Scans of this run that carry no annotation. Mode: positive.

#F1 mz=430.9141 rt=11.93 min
90.9772, 32; 95.0876, 18; 135.1180, 19; 158.9630, 100; 173.0579, 19; 180.0417, 21; 209.0794, 19; 249.1005, 19; 277.1370, 32; 293.1725, 23; 355.1856, 19; 371.2946, 21; 389.2084, 22; 429.2713, 38

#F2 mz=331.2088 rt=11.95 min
109.0645, 9; 111.0438, 11; 125.0991, 9; 127.0365, 10; 173.0577, 11; 175.0349, 10; 191.0582, 9; 207.0953, 9; 245.0271, 10; 268.2521, 9; 273.1653, 11; 274.1419, 9; 329.1537, 15; 331.2088, 100

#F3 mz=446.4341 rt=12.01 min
115.0727, 65; 137.0935, 64; 193.0809, 81; 231.1047, 75; 242.1563, 64; 270.1259, 68; 275.1572, 65; 277.1747, 69; 313.0235, 65; 333.1042, 73; 377.2362, 69; 386.3030, 66; 400.2424, 66; 403.3190, 100

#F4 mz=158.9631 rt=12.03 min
119.0581, 26; 120.0809, 35; 143.0688, 36; 145.0731, 100; 157.0871, 44

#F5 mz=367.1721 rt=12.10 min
188.9843, 51; 189.0472, 47; 217.1945, 55; 237.0983, 62; 241.8413, 58; 245.0554, 48; 249.1795, 49; 251.1271, 53; 263.1593, 44; 301.0698, 46; 309.1611, 45; 365.1910, 100; 365.2180, 49; 367.1740, 78

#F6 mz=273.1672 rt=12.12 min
123.9618, 25; 135.0021, 27; 163.0427, 22; 175.1163, 27; 198.1291, 23; 203.0929, 26; 215.1135, 27; 273.1631, 100

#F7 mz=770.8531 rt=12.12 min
226.9490, 100; 253.1433, 16; 281.9136, 15; 294.9326, 23; 362.9252, 80; 430.9138, 39; 484.3835, 17; 505.1497, 19; 505.3331, 17; 522.5963, 31; 638.9117, 15; 767.6784, 18; 767.7184, 15; 768.6464, 24

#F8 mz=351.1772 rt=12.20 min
121.0931, 49; 123.0435, 59; 135.1150, 76; 147.0023, 48; 150.0921, 45; 175.1474, 39; 221.1535, 40; 261.1477, 48; 281.1281, 42; 291.1639, 44; 293.1688, 41; 294.1738, 42; 348.1967, 52; 349.1818, 100

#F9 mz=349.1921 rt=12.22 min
121.0844, 31; 123.0364, 32; 147.1158, 31; 150.0635, 34; 186.0862, 32; 187.1057, 42; 203.1524, 39; 221.1149, 35; 234.0851, 32; 235.0911, 32; 280.1346, 35; 283.1407, 30; 290.1495, 35; 347.2072, 100

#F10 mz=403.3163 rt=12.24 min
165.0920, 33; 197.1187, 43; 255.1530, 34; 265.0986, 30; 273.1697, 40; 304.1221, 30; 313.2169, 30; 317.2453, 39; 361.2816, 30; 384.1541, 34; 390.0986, 30; 401.2520, 32; 401.3038, 64; 403.3114, 100

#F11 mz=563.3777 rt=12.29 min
137.0540, 17; 158.9612, 46; 226.9503, 74; 277.1750, 15; 282.3150, 13; 284.2941, 70; 285.2989, 16; 548.5533, 11; 560.9004, 13; 561.3225, 30; 561.3747, 13; 561.4303, 22; 561.4712, 16; 563.3718, 100

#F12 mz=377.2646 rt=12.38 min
122.0983, 39; 125.0252, 47; 137.0188, 39; 193.0795, 46; 206.1163, 40; 237.1078, 41; 262.1612, 42; 275.1702, 40; 277.1812, 40; 309.2248, 40; 317.2028, 42; 343.1682, 41; 359.2488, 45; 375.2367, 100

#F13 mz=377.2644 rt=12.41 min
111.0384, 27; 123.0363, 28; 123.0516, 30; 165.0873, 24; 181.0764, 27; 226.1546, 29; 228.1013, 27; 251.1208, 27; 317.2015, 36; 319.1419, 38; 319.1759, 32; 348.1421, 27; 375.2065, 37; 375.2458, 100

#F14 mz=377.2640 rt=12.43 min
107.9617, 35; 175.1431, 39; 219.0671, 40; 241.0374, 37; 247.1319, 39; 247.1725, 39; 263.0881, 43; 267.1747, 41; 277.2289, 42; 281.1630, 40; 317.2133, 57; 359.2899, 36; 375.2065, 54; 375.2483, 100

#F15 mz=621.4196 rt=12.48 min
123.1147, 9; 217.0445, 10; 226.9479, 20; 254.2821, 17; 283.3227, 16; 425.1109, 9; 492.5334, 15; 520.5762, 20; 618.5598, 10; 619.3492, 12; 619.3939, 17; 619.4516, 11; 619.8918, 10; 621.4201, 100

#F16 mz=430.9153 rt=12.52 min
90.9728, 26; 139.0766, 17; 157.0026, 17; 158.9627, 100; 163.1033, 15; 226.9465, 53; 299.1514, 15; 307.1422, 17; 309.1336, 18; 319.1517, 15; 331.1632, 17; 371.1939, 16; 390.9952, 16; 429.2856, 26

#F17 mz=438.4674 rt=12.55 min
93.0701, 16; 127.0744, 16; 186.1837, 77; 187.1932, 16; 219.1459, 15; 225.1067, 16; 235.1403, 15; 258.2799, 15; 301.1733, 26; 323.1577, 25; 364.1832, 15; 371.1584, 15; 375.2515, 15; 438.4632, 100

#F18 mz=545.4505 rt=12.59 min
124.0970, 30; 181.1220, 33; 235.1223, 39; 335.2188, 35; 361.3406, 31; 389.3060, 38; 417.2071, 32; 485.3580, 37; 499.4405, 40; 527.4472, 36; 543.3393, 32; 543.4078, 32; 543.4391, 100; 543.4910, 74

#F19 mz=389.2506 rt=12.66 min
137.0965, 5; 178.1324, 5; 212.2168, 6; 218.1228, 6; 222.2099, 5; 226.1135, 5; 230.8669, 5; 249.1104, 7; 318.7592, 5; 331.1718, 6; 345.2270, 5; 386.0547, 6; 387.2277, 12; 389.2511, 100

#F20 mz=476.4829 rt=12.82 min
123.0905, 11; 137.0613, 12; 172.1165, 16; 307.2308, 11; 343.2239, 11; 387.2300, 14; 387.3269, 13; 389.2642, 11; 417.2968, 11; 419.2753, 16; 473.3003, 11; 474.3026, 12; 474.3819, 16; 476.4798, 100

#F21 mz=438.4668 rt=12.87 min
111.1165, 7; 165.0490, 9; 175.0400, 7; 175.0637, 7; 186.1828, 28; 189.0496, 11; 214.2135, 26; 215.2236, 13; 222.0905, 8; 258.1171, 7; 287.1948, 7; 301.1798, 8; 436.2531, 8; 438.4660, 100

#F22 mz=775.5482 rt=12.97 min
109.1018, 21; 158.9618, 29; 215.1573, 25; 226.9528, 43; 232.8996, 26; 337.2074, 25; 362.9301, 27; 406.3910, 22; 445.2877, 22; 522.5988, 35; 687.5226, 23; 773.5068, 29; 773.6147, 36; 775.5475, 100

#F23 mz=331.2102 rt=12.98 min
91.0536, 9; 97.0635, 7; 119.0955, 10; 123.1144, 8; 134.0348, 9; 169.0876, 9; 187.8882, 9; 259.1475, 7; 263.1227, 9; 273.1011, 7; 306.1425, 8; 306.1704, 8; 329.1975, 7; 331.2070, 100

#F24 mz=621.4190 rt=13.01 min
216.9170, 20; 226.9482, 20; 265.1538, 18; 267.2971, 17; 282.3096, 33; 283.3084, 24; 311.3004, 17; 393.2263, 21; 509.7715, 20; 521.5992, 17; 554.2639, 17; 619.3849, 33; 619.4989, 19; 621.4196, 100

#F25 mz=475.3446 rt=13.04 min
131.8478, 43; 134.9718, 39; 183.0634, 39; 358.4101, 41; 383.3007, 42; 413.2343, 39; 416.3549, 51; 423.4453, 39; 429.3300, 56; 472.3859, 42; 473.2484, 42; 473.2982, 46; 473.3108, 67; 473.3981, 100

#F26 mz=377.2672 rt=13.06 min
91.0536, 44; 107.9676, 37; 111.0081, 37; 152.8463, 42; 175.0399, 38; 192.0773, 43; 221.1227, 35; 226.9484, 37; 237.1469, 32; 264.1861, 37; 303.1379, 32; 317.1999, 37; 345.2737, 34; 375.2378, 100

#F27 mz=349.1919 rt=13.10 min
95.0794, 84; 148.0974, 91; 159.0015, 84; 179.1046, 73; 205.0801, 76; 261.1403, 84; 278.1426, 100; 291.1465, 78; 291.1526, 71; 292.1564, 87; 333.1581, 75; 347.1716, 76; 347.1807, 89; 347.2442, 80

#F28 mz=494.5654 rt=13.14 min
158.9626, 20; 174.0031, 9; 226.9475, 97; 249.1773, 9; 294.9248, 9; 359.2570, 9; 364.2728, 12; 427.3048, 13; 491.2491, 13; 491.3077, 14; 491.4029, 12; 492.2806, 10; 492.3201, 16; 494.5605, 100

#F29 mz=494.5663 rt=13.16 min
158.9616, 20; 158.9894, 10; 175.1321, 8; 184.0694, 7; 226.9507, 100; 251.1408, 7; 269.9593, 7; 346.0063, 7; 362.9254, 8; 397.8025, 8; 453.7609, 7; 491.8278, 8; 492.2958, 11; 494.5626, 48

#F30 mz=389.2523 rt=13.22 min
106.0655, 13; 121.1003, 13; 132.0770, 13; 139.0773, 15; 193.1163, 13; 210.8242, 15; 262.1237, 13; 266.9307, 16; 301.0562, 14; 317.1972, 13; 331.1867, 24; 387.2383, 25; 387.2675, 22; 389.2480, 100

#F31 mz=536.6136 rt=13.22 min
51.0565, 13; 125.1327, 16; 129.9878, 12; 158.9632, 27; 164.1072, 11; 181.0795, 14; 226.9516, 23; 262.9246, 13; 270.3187, 21; 363.8129, 13; 366.8990, 12; 533.3740, 16; 534.3514, 14; 536.6118, 100

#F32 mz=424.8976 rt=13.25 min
97.1002, 23; 127.0793, 25; 158.9798, 29; 212.0658, 26; 214.9145, 37; 220.9330, 100; 232.9333, 48; 235.1258, 22; 275.1549, 23; 288.9232, 58; 291.0704, 26; 354.9008, 25; 377.1857, 22; 384.8350, 23

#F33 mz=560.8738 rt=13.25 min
104.1109, 19; 179.1136, 23; 187.1121, 21; 193.0803, 19; 220.9322, 37; 273.1085, 19; 288.9210, 100; 308.8798, 19; 333.2072, 19; 350.8904, 20; 354.8970, 19; 357.0863, 19; 418.8886, 19; 491.3129, 20

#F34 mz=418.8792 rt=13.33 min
117.0886, 51; 200.9407, 51; 214.9083, 100; 300.9132, 85; 318.8719, 52; 348.8297, 55; 349.3354, 65; 354.9152, 51; 362.8846, 51; 372.8567, 53; 374.3108, 53; 417.2202, 60; 417.2567, 84; 417.3692, 54

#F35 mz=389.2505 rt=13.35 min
109.0729, 29; 119.0849, 28; 143.0888, 30; 191.9452, 29; 214.8717, 36; 216.1368, 30; 243.0840, 33; 244.8124, 33; 244.8373, 27; 263.1201, 28; 274.8675, 28; 277.0960, 29; 314.8123, 29; 389.2477, 100

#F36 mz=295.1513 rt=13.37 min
107.0247, 39; 130.9332, 51; 140.9149, 100; 153.0531, 60; 170.0857, 37; 184.8886, 41; 188.9046, 44; 202.8892, 35; 207.0264, 37; 214.9152, 64; 222.9367, 37; 232.0804, 41; 247.0813, 44; 256.1129, 37

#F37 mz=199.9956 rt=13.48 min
92.8781, 43; 106.9936, 46; 120.9520, 58; 122.9482, 54; 128.9478, 68; 132.9906, 43; 138.9544, 53; 140.9612, 100; 156.9724, 53; 158.9689, 74; 165.0692, 45; 174.9705, 53; 175.9757, 45; 176.9792, 61

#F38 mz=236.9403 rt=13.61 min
98.9728, 47; 113.9610, 93; 136.9173, 82; 150.9623, 71; 167.9018, 51; 170.0154, 100; 183.9129, 86; 184.9641, 49; 193.0576, 48; 194.9566, 47; 212.9675, 56; 213.9270, 53; 229.8630, 49; 234.9848, 51

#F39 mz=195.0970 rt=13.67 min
74.0271, 28; 84.9402, 43; 114.9511, 26; 121.0299, 34; 126.9690, 32; 136.9211, 28; 138.9551, 30; 148.9371, 36; 154.9449, 37; 156.9637, 44; 170.9822, 30; 174.9451, 30; 174.9838, 100; 176.1027, 26

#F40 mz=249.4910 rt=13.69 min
130.0055, 79; 135.0522, 100; 143.0099, 54; 156.9765, 51; 162.9435, 60; 166.9567, 51; 167.9121, 59; 172.0796, 57; 177.1024, 48; 183.9289, 53; 208.9436, 55; 216.9359, 47; 221.9183, 54; 241.8809, 49

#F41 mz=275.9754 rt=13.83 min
136.9236, 37; 137.0168, 37; 162.0887, 42; 165.0669, 41; 165.8964, 35; 183.9118, 51; 198.9565, 40; 203.8883, 37; 203.9139, 43; 216.9382, 47; 230.0865, 35; 234.9480, 100; 237.8800, 39; 254.8976, 39

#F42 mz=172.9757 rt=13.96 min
90.9035, 44; 96.9399, 49; 116.9763, 15; 117.9319, 39; 120.9531, 57; 124.9897, 38; 131.8455, 5; 134.9413, 88; 138.9593, 44; 156.9573, 100

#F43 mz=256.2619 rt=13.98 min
115.9669, 59; 142.9456, 65; 145.1025, 51; 150.9623, 49; 151.0773, 44; 167.9121, 47; 183.9138, 47; 185.9277, 56; 197.0771, 55; 198.1206, 55; 198.9232, 45; 200.9291, 44; 216.9241, 61; 236.9444, 100

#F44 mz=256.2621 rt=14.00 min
96.9263, 47; 136.9748, 100; 140.9846, 53; 149.9151, 98; 162.9334, 57; 177.0230, 53; 178.9191, 48; 192.9830, 48; 193.9464, 62; 197.1134, 47; 198.9115, 49; 216.9337, 56; 234.9406, 78; 238.9431, 53

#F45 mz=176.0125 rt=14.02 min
106.9907, 100; 116.9232, 40; 116.9964, 49; 120.9385, 40; 136.8310, 45; 138.9544, 89; 139.9473, 45; 143.8687, 48; 149.8403, 53; 153.9562, 48; 156.9671, 54; 159.0905, 54; 159.9099, 45; 171.0168, 47

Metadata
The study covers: Acropora, Porites
MS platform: maXis
Sample: material: coral or algae tissue disc; transect sample: E; method: maXis qTOF positive mode; extract: 70% methanol; setting: Millennium island
Study: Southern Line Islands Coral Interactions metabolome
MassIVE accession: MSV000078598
